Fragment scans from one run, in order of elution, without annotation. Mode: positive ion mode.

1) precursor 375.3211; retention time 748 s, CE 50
(68.2130,999),(68.4647,770),(78.7578,736),(98.6423,737),
(101.9049,878),(162.7891,877),(251.0717,693),(300.6395,725)

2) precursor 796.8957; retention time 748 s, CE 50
(454.8517,999)

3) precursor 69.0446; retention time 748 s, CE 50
(41.1768,120),(54.6765,114),(69.0447,999)

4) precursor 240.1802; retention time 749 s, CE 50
(55.9086,860),(71.2561,830),(74.5105,935),(76.2014,999),
(89.0600,871),(101.3033,908)

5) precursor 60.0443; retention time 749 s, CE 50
(42.0337,20),(43.0178,365),(60.0443,999)

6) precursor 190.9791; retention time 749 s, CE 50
(45.3703,999),(58.9839,899),(157.2796,975),(169.0691,824)

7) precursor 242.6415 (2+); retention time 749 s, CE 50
(58.0651,635),(67.0541,195),(74.0236,194),(84.0807,999),
(88.0392,719),(134.0447,260),(153.6127,253),(185.1285,279),
(195.1488,169),(240.1704,539),(242.6417,386),(306.2173,426),
(351.2379,204),(369.2496,205)

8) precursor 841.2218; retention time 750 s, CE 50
(485.1552,638),(624.1639,816),(699.6154,756),(837.5552,999)

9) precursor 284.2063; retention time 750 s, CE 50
(52.5135,827),(60.2586,979),(87.3774,999),(95.9887,797),
(186.8116,738),(191.1273,877),(244.6185,792)

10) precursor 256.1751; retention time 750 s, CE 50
(72.8190,893),(90.9778,890),(198.9547,999),(256.1732,863)

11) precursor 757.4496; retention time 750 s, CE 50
(84.0809,942),(86.0963,616),(110.0715,999),(120.0808,360),
(129.1024,431),(541.6052,270),(558.9159,295)

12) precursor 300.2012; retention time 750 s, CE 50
(51.3469,930),(52.9479,999),(81.4928,934),(92.9429,856),
(97.4329,798),(109.9678,967)

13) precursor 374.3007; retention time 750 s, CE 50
(78.7340,916),(94.9388,999),(103.7352,873),(123.7881,847),
(324.7460,934)

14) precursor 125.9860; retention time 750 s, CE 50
(46.8851,349),(47.1621,363),(63.2529,400),(69.4042,324),
(69.6455,367),(84.9596,577),(108.0445,999)

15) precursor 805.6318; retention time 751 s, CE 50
(92.7607,982),(117.6654,939),(132.9233,957),(379.0186,999),
(718.4907,978)

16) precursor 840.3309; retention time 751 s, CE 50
(110.0716,999),(120.0815,298),(206.1294,248),(320.2305,286)

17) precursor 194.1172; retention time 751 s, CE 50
(58.0651,293),(107.0490,190),(135.0441,999),(194.1173,583)

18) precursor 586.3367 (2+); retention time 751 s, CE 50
(204.7197,641),(228.4143,999),(228.4404,703),(262.5226,554),
(319.0378,527),(521.6805,625)

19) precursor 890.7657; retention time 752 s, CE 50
(467.1833,876),(497.2138,999),(524.2432,739),(602.8420,840)

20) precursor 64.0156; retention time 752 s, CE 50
(40.3658,999),(43.1627,882),(43.9271,936),(47.2345,984),
(48.6679,924),(48.9464,871),(49.4832,950),(51.0135,992),
(51.0463,928),(54.3247,996),(54.6146,879),(58.4051,909),
(59.2856,966),(60.9673,881)

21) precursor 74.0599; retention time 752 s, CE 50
(46.0651,999),(74.0602,54)

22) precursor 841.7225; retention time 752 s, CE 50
(546.6935,863),(567.5932,795),(654.3568,999)

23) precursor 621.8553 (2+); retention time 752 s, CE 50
(172.6324,892),(197.3242,937),(214.3275,875),(319.0199,933),
(328.1763,901),(357.9446,913),(609.3616,919),(611.9495,895),
(832.5956,907),(892.7167,878),(960.0526,999),(1014.3207,888),
(1062.5425,879),(1196.5485,982)

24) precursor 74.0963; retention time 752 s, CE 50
(46.0651,105),(74.0964,999)

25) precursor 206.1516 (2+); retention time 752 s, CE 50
(58.0652,290),(60.0808,167),(77.8749,148),(84.0807,258),
(86.3327,156),(96.2464,167),(105.5803,184),(143.1867,178),
(150.1870,185),(206.1519,999),(362.2076,164),(401.1449,164)

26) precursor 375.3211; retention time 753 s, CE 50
(51.6125,845),(71.8868,776),(77.2518,814),(106.6655,756),
(119.5835,802),(134.7052,999),(153.2695,751),(219.6673,811),
(339.1253,818),(370.4922,802)

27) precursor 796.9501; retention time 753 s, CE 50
(708.9355,999)

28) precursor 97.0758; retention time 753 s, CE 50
(42.8502,102),(97.0759,999)

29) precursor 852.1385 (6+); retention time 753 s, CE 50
(1301.7596,702),(2025.5880,999),(2595.8340,782)

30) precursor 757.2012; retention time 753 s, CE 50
(85.1369,578),(98.1770,701),(110.0713,999),(133.2957,666),
(149.2337,725),(174.5832,743),(234.4705,671),(304.6482,800),
(416.5638,785),(659.2751,913)

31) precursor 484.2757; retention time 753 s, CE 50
(53.0093,170),(58.0652,576),(72.0805,200),(84.0809,486),
(273.2468,185),(351.2399,268),(484.2763,999)

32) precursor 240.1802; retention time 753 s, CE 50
(50.3915,845),(122.0836,938),(135.7033,913),(139.2768,938),
(156.7922,999)

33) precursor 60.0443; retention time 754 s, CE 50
(42.0338,17),(43.0178,337),(60.0443,999)

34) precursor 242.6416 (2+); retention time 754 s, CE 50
(58.0652,821),(67.0543,275),(74.0239,247),(84.0807,999),
(88.0395,707),(96.3725,215),(134.0446,332),(152.4629,239),
(153.6128,318),(185.1285,332),(240.1703,687),(242.6421,343),
(306.2173,553),(351.2385,359)

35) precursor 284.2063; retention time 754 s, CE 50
(140.1779,999),(165.4448,987),(282.5948,999)

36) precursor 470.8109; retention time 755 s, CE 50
(53.6647,889),(76.6911,829),(105.0375,881),(152.3951,999),
(455.9728,967)

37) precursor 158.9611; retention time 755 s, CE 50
(52.2408,730),(72.0808,999),(82.0102,770),(119.5033,746),
(124.2470,690),(134.6378,682)

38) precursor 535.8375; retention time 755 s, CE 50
(154.1096,865),(191.0691,769),(202.8172,794),(240.1704,879),
(333.1567,999)

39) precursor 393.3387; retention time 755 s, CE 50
(51.0215,632),(66.0445,492),(162.0071,662),(235.7749,526),
(248.8090,569),(256.9802,554),(322.2542,999),(348.9655,644)

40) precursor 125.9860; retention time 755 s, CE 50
(69.0123,359),(84.9596,515),(108.0443,999)

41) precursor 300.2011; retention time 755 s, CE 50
(56.2555,941),(67.4051,913),(72.4384,939),(73.2626,982),
(74.8927,838),(151.9960,993),(156.3094,829),(197.2006,999)

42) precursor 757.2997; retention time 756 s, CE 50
(84.0807,606),(86.0964,375),(110.0711,999),(120.0809,366),
(129.1025,360)

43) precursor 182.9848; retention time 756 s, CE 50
(61.8672,749),(83.6533,867),(87.4243,811),(98.3117,999)

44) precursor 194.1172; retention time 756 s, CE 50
(58.0651,311),(107.0493,177),(135.0440,999),(194.1172,547)

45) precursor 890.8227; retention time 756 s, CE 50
(654.3639,979),(696.3497,663),(767.4545,999)

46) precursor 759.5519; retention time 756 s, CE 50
(110.0711,999),(114.1046,376),(199.0635,373),(384.8788,385),
(490.4963,345),(493.1605,405),(744.3229,350)

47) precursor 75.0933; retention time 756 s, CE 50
(46.0650,999),(47.0683,847),(52.2522,430),(61.9345,424),
(72.4441,500)

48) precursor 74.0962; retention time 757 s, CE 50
(46.0650,110),(74.0964,999)

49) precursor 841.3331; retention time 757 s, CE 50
(1026.5410,999),(1802.6246,674),(2565.1985,951)

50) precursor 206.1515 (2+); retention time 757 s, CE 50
(52.1580,129),(58.0651,336),(61.5901,153),(70.0652,194),
(84.0810,223),(111.7404,154),(116.2788,133),(206.1515,999),
(241.1565,186),(306.2151,150)

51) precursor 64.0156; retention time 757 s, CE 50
(47.3689,999),(51.4164,876)

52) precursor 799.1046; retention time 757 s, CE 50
(84.0808,653),(86.0966,446),(110.0715,999),(129.1024,261)

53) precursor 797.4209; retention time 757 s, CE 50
(443.8910,610),(794.1130,999)

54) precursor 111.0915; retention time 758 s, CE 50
(70.0651,204),(111.0916,999)

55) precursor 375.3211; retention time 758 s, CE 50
(82.5765,922),(95.5872,887),(119.1595,923),(132.7026,999),
(157.0837,903)

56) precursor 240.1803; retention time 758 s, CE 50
(100.9909,999),(131.8733,802),(203.0109,880),(215.2490,741)

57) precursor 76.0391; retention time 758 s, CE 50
(57.1854,738),(76.0392,999)

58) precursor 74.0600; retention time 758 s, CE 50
(46.0651,999),(74.0601,69)

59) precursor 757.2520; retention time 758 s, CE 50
(445.2631,873),(622.6855,999)

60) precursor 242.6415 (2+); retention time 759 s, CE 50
(58.0651,772),(63.6622,415),(76.6725,371),(84.0807,999),
(88.0396,567),(89.4952,412),(123.1339,517),(200.4113,366),
(240.1714,634)

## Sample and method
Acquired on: Thermo Orbitrap Exploris 240
Sample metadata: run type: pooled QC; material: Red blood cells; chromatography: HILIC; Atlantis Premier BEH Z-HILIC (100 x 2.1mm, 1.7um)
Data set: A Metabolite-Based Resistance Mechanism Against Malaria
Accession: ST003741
